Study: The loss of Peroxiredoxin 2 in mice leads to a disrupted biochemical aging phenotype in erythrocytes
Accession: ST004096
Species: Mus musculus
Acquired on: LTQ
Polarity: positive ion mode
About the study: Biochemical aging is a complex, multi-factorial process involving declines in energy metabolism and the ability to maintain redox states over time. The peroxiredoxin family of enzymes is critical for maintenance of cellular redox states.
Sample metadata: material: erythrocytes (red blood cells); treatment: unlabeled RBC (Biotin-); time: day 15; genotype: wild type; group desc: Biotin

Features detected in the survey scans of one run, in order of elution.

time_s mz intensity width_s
251 604.2 1.1e4 4
251 254.0 9.1e4 2
251 643.6 2.3e4 1
251 650.5 1.3e4 4
252 390.2 2.9e4 3
252 315.2 2.7e4 2
252 389.4 1.2e4 2
253 392.2 2.3e4 3
253 393.2 1.8e4 10
253 410.3 2.9e4 4
253 450.0 1.5e4 2
253 665.5 1.2e4 2
253 384.4 1.1e4 3
253 187.1 5.1e4 32
254 373.1 2.6e4 2
254 672.7 2.6e4 3
254 424.2 1.1e4 4
254 670.5 5.4e4 3
254 672.1 4.5e4 2
254 375.2 1.7e4 4
254 403.3 1.2e4 2
255 337.1 1.6e4 3
255 946.3 1.3e4 4
256 174.2 4.7e4 72
256 355.1 3.4e4 3
256 479.2 3.0e4 2
256 489.5 1.4e4 2
256 411.7 6.1e4 10
256 412.4 3.3e4 8
256 425.5 1.7e4 3
256 467.2 1.3e4 3
257 157.2 4.6e4 34
257 390.2 2.7e4 3
257 826.4 2.4e4 3
257 313.0 1.9e4 4
257 389.3 1.2e4 5
258 372.2 2.8e4 2
258 493.7 2.2e4 2
258 521.0 1.7e4 3
258 264.1 1.6e4 3
258 294.2 1.5e4 8
258 812.0 2.9e4 7
258 810.5 2.6e4 2
258 498.5 2.3e4 2
258 387.5 1.2e4 9
258 315.2 1.8e4 5
258 332.2 1.2e4 5
259 302.3 7.7e4 2
259 411.0 7.6e4 5
259 513.2 1.5e4 2
260 416.3 1.2e4 12
260 524.8 1.1e4 2
261 527.7 3.2e4 2
261 523.1 2.5e4 2
261 805.2 1.1e4 2
261 117.2 2.1e4 8
261 445.4 1.3e4 5
261 453.2 1.2e4 2
261 314.2 6.6e4 2
261 537.9 2.8e4 2
261 413.2 1.9e4 16
261 372.4 1.2e4 5
261 540.0 1.1e4 3
262 116.2 2.2e4 53
262 448.2 1.7e4 6
262 542.6 1.4e4 2
262 544.0 1.1e4 2
263 552.3 2.0e4 2
263 336.3 1.4e4 8
263 557.1 1.8e4 2
263 140.2 1.3e4 33
263 407.2 1.3e4 3
263 411.4 7.2e4 4
263 805.7 1.2e4 5
263 562.3 1.1e4 2
264 567.0 1.9e4 2
264 664.2 1.7e4 2
264 390.4 1.1e4 5
264 105.1 1.6e4 13
265 575.5 1.5e4 3
265 382.2 3.9e4 3
265 618.2 3.6e4 2
265 586.4 2.0e4 2
265 813.1 1.6e4 9
265 154.2 1.2e4 21
266 281.2 2.9e4 2
266 387.3 2.5e4 3
266 346.2 1.2e4 15
266 175.0 5.9e4 95
266 338.2 2.3e4 3
266 222.1 2.3e4 3
266 128.2 1.7e4 36
266 596.6 1.6e4 3
266 600.8 1.5e4 3
266 231.1 4.7e4 3
266 601.3 1.3e4 3
266 350.2 1.2e4 5
267 329.2 2.3e4 10
267 328.2 1.8e4 7
267 408.4 2.0e4 20
267 805.3 1.9e4 4
267 615.9 1.7e4 1
267 465.1 1.2e4 2
267 416.1 1.2e4 4
267 466.3 1.2e4 3
268 426.2 6.6e4 5
268 431.3 3.9e4 2
268 456.2 3.4e4 3
268 115.2 2.5e4 24
268 409.3 3.3e4 21
268 315.2 2.1e4 4
268 349.2 1.3e4 3
268 625.8 1.1e4 2
268 347.1 3.3e4 2
268 330.0 2.3e4 31
268 348.1 1.8e4 2
268 353.3 1.5e4 4
268 352.2 1.2e4 3
268 634.8 1.1e4 4
269 806.2 1.1e4 3
269 220.1 5.3e4 2
269 805.1 1.3e4 4
270 470.2 3.1e4 2
270 192.1 2.4e4 15
270 475.3 2.0e4 3
270 138.2 1.3e4 31
270 651.4 1.1e4 4
270 495.8 1.1e4 2
270 230.1 2.9e4 4
270 409.9 2.9e4 9
270 453.1 1.7e4 6
270 252.1 1.5e4 7
270 403.4 1.3e4 5
271 316.1 1.4e4 6
271 504.1 2.5e4 3
271 447.2 1.3e4 5
271 118.2 2.0e4 18
271 519.3 1.3e4 3
272 270.1 3.6e4 2
272 407.4 2.1e4 14
272 528.5 2.0e4 2
272 290.2 2.0e4 2
272 384.3 1.7e4 6
272 289.2 1.5e4 9
272 389.4 1.3e4 6
272 521.6 1.2e4 2
272 390.4 1.1e4 3
273 236.0 4.0e4 3
273 292.1 1.1e4 3
273 343.2 1.9e4 7
274 541.1 1.5e4 2
274 543.6 1.2e4 2
274 811.0 5.0e4 20
274 233.2 4.2e4 3
274 148.3 3.3e4 73
274 550.8 2.8e4 3
274 345.3 1.4e4 5
274 542.1 1.2e4 5
274 210.1 7.4e4 2
274 295.2 2.0e4 16
274 554.5 1.8e4 2
274 317.2 1.3e4 3
274 565.9 1.3e4 3
275 268.0 8.7e4 2
275 208.2 4.9e4 4
275 232.1 4.5e4 2
275 561.9 3.3e4 2
275 558.2 1.8e4 3
275 291.2 1.5e4 5
275 434.1 1.5e4 2
275 619.6 1.4e4 2
275 552.4 1.3e4 3
275 503.7 1.3e4 3
275 743.6 1.2e4 2
275 309.2 1.4e4 10
276 327.3 1.9e4 2
276 238.1 1.5e4 19
276 570.1 1.4e4 1
276 375.4 1.3e4 2
276 389.0 9.6e4 2
276 391.1 6.7e4 2
276 388.1 5.0e4 2
276 536.3 4.4e4 2
276 372.2 3.0e4 2
276 373.2 2.9e4 4
276 393.3 2.5e4 2
276 576.3 2.3e4 2
276 374.2 2.0e4 3
276 580.1 1.7e4 3
276 371.3 1.5e4 4
276 465.2 1.1e4 4
276 411.3 7.4e4 7
276 584.0 4.8e4 2
276 285.2 3.0e4 3
276 288.1 2.0e4 3
276 263.2 1.9e4 4
276 326.3 1.9e4 4
276 579.5 1.7e4 2
276 575.5 1.5e4 2
276 578.1 1.2e4 4
277 284.2 3.7e4 2
277 312.2 1.9e4 6
277 598.2 1.8e4 2
277 590.7 1.8e4 2
277 596.3 1.5e4 3
277 428.0 1.2e4 3
277 595.2 2.3e4 2
277 597.2 2.3e4 2
277 310.2 1.2e4 2
277 594.1 1.2e4 2
277 318.1 1.1e4 19
278 269.2 9.7e4 2
278 337.2 7.9e4 2
278 313.3 6.9e4 2
278 606.0 4.8e4 2
278 270.3 4.7e4 2
278 329.2 3.3e4 3
278 338.2 3.0e4 3
278 398.1 2.1e4 2
278 427.2 2.1e4 2
278 399.3 2.0e4 7
278 602.5 1.8e4 3
278 339.2 1.8e4 3
278 729.8 1.7e4 2
278 400.2 1.4e4 6
278 592.8 1.4e4 3
278 293.2 1.3e4 9
278 358.2 1.2e4 2
278 104.2 7.3e4 2
278 418.3 7.2e4 4
278 825.9 6.6e4 2
278 431.3 6.3e4 2
278 359.2 5.2e4 2
278 617.1 5.0e4 2
278 229.2 4.7e4 2
278 273.2 4.6e4 2
278 433.4 3.5e4 3
278 445.3 3.4e4 2
278 267.3 3.1e4 3
278 335.2 2.8e4 3
278 447.2 2.8e4 2
278 375.2 2.8e4 3
278 805.6 2.7e4 2
278 612.8 2.6e4 2
278 346.1 2.4e4 3
278 413.0 2.2e4 4
278 813.2 2.1e4 4
278 322.3 2.1e4 6
278 449.2 2.1e4 3
278 415.4 2.0e4 5
278 403.3 2.0e4 3
278 416.2 1.9e4 2
278 455.0 1.9e4 2
278 352.2 1.8e4 6
278 642.9 1.8e4 4
278 524.0 1.8e4 2
278 730.9 1.7e4 2
278 404.3 1.6e4 7
278 377.2 1.6e4 2
278 345.1 1.6e4 3
278 321.2 1.5e4 3
278 611.0 1.5e4 2
278 495.4 1.5e4 3
278 305.2 1.5e4 24
278 464.1 1.4e4 5
278 405.5 1.4e4 3
278 524.6 1.3e4 4
278 291.2 1.3e4 2
278 804.6 1.3e4 3
278 837.3 1.3e4 2
278 424.0 1.3e4 4
278 414.1 1.3e4 2
278 604.0 1.3e4 3
278 728.9 1.2e4 5
278 831.3 1.2e4 4
278 444.2 1.2e4 5
278 461.5 1.2e4 2
278 468.1 1.2e4 2
278 440.2 4.3e4 2
278 207.1 4.3e4 14
278 261.1 3.3e4 3
278 287.1 2.1e4 9
278 620.7 1.2e4 2
279 629.6 1.5e4 2
279 364.2 1.1e4 2
279 624.1 1.7e4 4
279 458.9 1.6e4 4
279 630.5 1.5e4 3
279 634.6 1.4e4 3
279 631.7 1.4e4 4
280 411.4 8.6e4 5
280 639.1 3.0e4 2
280 649.9 2.6e4 2
280 453.4 2.5e4 2
280 637.2 2.2e4 2
280 506.5 1.6e4 2
280 296.1 1.4e4 13
280 834.4 1.2e4 9
280 357.3 1.2e4 9
280 638.8 2.0e4 4
280 523.1 1.9e4 2
280 662.6 1.8e4 2
280 484.1 1.7e4 3
280 489.4 1.4e4 4
280 646.5 1.4e4 4
280 525.2 1.3e4 4
280 661.2 3.9e4 2
280 409.9 2.9e4 6
280 286.1 2.0e4 19
280 643.7 1.9e4 1
280 645.3 1.6e4 2
280 522.0 1.4e4 2
280 523.9 1.4e4 2
280 641.6 1.2e4 4
280 529.0 1.1e4 2
281 241.1 5.9e4 2
281 663.5 2.6e4 2
281 532.2 2.0e4 2
281 534.1 2.0e4 5
281 652.3 1.9e4 3
281 648.2 1.6e4 4
281 535.3 1.4e4 2
281 657.4 1.2e4 3
281 538.2 1.2e4 4
281 519.1 1.1e4 2
281 245.1 6.2e4 2
281 672.1 4.7e4 2
281 541.4 4.3e4 3
281 240.1 3.4e4 3
281 282.0 3.2e4 2
281 660.6 2.5e4 3
281 667.6 2.3e4 2
281 413.4 1.6e4 3
281 665.8 1.2e4 2
281 659.5 1.1e4 3
281 675.8 1.1e4 4
282 550.2 6.1e4 3
282 551.4 4.8e4 3
282 684.0 3.0e4 2
282 674.4 2.9e4 2
282 678.9 2.6e4 2
282 670.2 2.5e4 2
282 686.0 1.4e4 2
282 558.9 9.5e4 3
282 685.6 3.6e4 3
282 404.1 2.3e4 2
282 556.5 2.1e4 3
282 532.9 2.1e4 4
282 242.2 2.1e4 11
282 403.3 1.1e4 2
282 568.7 9.3e4 2
282 705.2 8.2e4 2
282 694.2 7.4e4 2
282 410.4 3.3e4 3
282 696.5 3.2e4 2
282 700.8 2.8e4 2
282 555.7 2.4e4 3
282 689.5 1.6e4 4
282 494.3 1.5e4 3
283 411.8 6.6e4 20
283 564.3 2.2e4 2
283 699.0 2.0e4 2
283 692.2 1.2e4 2
283 461.2 1.1e4 3
283 716.2 8.6e4 2
283 573.1 4.5e4 2
283 582.2 4.1e4 2
283 718.5 3.9e4 2
283 574.0 3.8e4 2
283 711.7 3.7e4 2
283 571.8 2.9e4 2
283 703.7 2.7e4 2
283 717.6 2.6e4 3
283 714.1 2.3e4 3
283 344.3 1.8e4 4
283 343.2 1.5e4 5
283 563.4 1.3e4 3
283 349.1 1.3e4 3
284 440.2 5.8e4 3
284 582.8 2.9e4 4
284 734.3 2.1e4 2
284 262.1 1.6e4 2
284 340.4 1.6e4 12
284 423.1 1.5e4 4
284 724.7 1.3e4 3
284 587.5 8.0e4 2
284 548.3 6.3e4 4
284 580.4 5.2e4 2
284 445.3 4.7e4 2
284 583.9 4.4e4 1
284 729.4 3.8e4 2
284 725.4 2.9e4 2
284 591.7 2.9e4 1
284 720.6 1.7e4 4
284 730.9 1.7e4 2
284 250.2 1.6e4 13
284 566.2 1.5e4 2
284 721.4 1.3e4 3
284 347.3 1.1e4 3
284 489.3 9.7e4 2
